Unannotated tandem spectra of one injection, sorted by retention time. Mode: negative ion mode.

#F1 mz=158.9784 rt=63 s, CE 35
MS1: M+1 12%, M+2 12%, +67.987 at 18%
m/z|intensity
130.9832|748
126.9363|191
120.1126|158
119.0018|175
102.9884|999

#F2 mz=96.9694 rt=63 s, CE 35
m/z|intensity
79.9570|999
78.9588|866
76.1880|82
72.6632|71
62.5224|63

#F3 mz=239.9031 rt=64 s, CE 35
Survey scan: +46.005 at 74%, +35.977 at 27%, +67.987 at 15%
m/z|intensity
207.8086|971
177.1487|962
142.9861|999
108.0027|958
81.0313|982

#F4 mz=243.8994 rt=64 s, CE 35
m/z|intensity
243.8986|75
218.9848|29
197.9063|189
126.0693|30
61.9881|999

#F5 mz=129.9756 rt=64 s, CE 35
m/z|intensity
123.1489|18
112.9643|20
93.0362|18
69.0457|18
61.9881|999
55.0207|17

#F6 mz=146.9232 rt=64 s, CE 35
m/z|intensity
61.9881|999

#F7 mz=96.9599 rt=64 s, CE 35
m/z|intensity
96.9599|999
79.9571|559
78.9588|544
66.0961|42

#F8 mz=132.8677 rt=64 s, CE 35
m/z|intensity
132.8673|999
92.8704|220
90.0248|236
51.0027|210

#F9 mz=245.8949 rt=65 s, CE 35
m/z|intensity
205.1178|67
199.9020|140
150.9950|67
112.8865|62
61.9881|999

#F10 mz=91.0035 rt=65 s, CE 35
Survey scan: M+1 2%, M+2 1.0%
m/z|intensity
85.8249|797
76.3097|751
71.7531|999
71.6304|805
63.3004|857
52.0332|795

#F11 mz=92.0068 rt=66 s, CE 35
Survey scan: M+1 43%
m/z|intensity
86.7896|875
58.7390|984
50.3921|999

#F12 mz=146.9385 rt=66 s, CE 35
m/z|intensity
61.9881|999

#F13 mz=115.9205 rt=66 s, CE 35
m/z|intensity
115.9204|999
99.9254|925
97.9310|447
96.0790|498
78.1081|549
74.0302|579

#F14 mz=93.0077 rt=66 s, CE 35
m/z|intensity
61.7991|936
58.4478|810
55.7439|940
53.3155|815
52.5280|839
52.2566|999

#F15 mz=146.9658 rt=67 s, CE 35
m/z|intensity
61.9881|999

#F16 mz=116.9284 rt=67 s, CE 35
m/z|intensity
116.9282|827
99.9255|999
73.0290|56
67.0943|13

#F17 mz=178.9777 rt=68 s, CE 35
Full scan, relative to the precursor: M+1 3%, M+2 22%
m/z|intensity
178.9775|124
142.0612|72
134.9877|952
114.9173|67
90.9979|999
77.0051|69
63.0925|57

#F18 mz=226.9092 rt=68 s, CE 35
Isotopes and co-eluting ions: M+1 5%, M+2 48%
m/z|intensity
223.0084|116
210.0042|124
165.9156|256
158.9781|145
139.0470|125
135.9182|471
130.9832|228
90.9332|286
89.9252|181
88.8807|143
61.9881|999
61.0352|119

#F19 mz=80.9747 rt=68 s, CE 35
m/z|intensity
60.5956|943
60.5567|999
60.2561|895
52.0895|830

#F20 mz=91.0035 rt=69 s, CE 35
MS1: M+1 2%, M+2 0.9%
m/z|intensity
77.9846|907
68.4408|934
65.4811|868
57.7724|829
57.3127|910
54.7511|999
53.1266|904

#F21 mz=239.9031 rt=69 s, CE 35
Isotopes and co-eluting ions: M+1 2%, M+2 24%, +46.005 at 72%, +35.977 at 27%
m/z|intensity
218.7908|999
210.0798|792
158.1130|992
135.8372|783

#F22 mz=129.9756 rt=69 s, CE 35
m/z|intensity
117.1100|20
116.9978|22
62.9285|21
61.9881|999
52.9920|22

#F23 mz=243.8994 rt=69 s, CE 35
m/z|intensity
197.9065|149
123.8604|27
66.9411|27
65.9562|24
65.9146|30
61.9881|999
59.0067|26
57.0253|29

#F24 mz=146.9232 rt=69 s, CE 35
m/z|intensity
61.9881|999

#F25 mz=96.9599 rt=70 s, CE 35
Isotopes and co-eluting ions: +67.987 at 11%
m/z|intensity
96.9598|999
79.9571|516
78.9588|504
50.0613|38

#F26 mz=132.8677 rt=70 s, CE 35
m/z|intensity
132.8674|999
126.2815|238
104.5690|215
98.8090|283
98.5782|233
74.3374|239
74.0767|241
72.1981|216
52.2528|311

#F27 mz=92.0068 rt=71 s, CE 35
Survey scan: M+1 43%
m/z|intensity
77.7065|999
63.0057|723
59.7870|728

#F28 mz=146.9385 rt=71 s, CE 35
m/z|intensity
61.9881|999

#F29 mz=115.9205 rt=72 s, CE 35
m/z|intensity
115.9205|457
99.9253|999
98.9926|413
95.0583|419
56.9032|324

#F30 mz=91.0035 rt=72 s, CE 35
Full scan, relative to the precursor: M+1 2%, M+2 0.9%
m/z|intensity
85.3421|815
73.1038|999
71.6692|905
63.3829|784
55.8692|998
53.8002|817
51.8493|899

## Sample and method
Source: Vibrio cholerae
MS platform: Thermo Fusion Orbitrap
Study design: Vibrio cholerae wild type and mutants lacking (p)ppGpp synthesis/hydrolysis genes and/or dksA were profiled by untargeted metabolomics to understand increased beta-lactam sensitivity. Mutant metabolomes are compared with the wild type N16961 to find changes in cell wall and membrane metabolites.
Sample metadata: method: rp neg; strain: N16961 background; material: bacterial cells; factor: mutanat; sample source: Bacterial origin
Dataset: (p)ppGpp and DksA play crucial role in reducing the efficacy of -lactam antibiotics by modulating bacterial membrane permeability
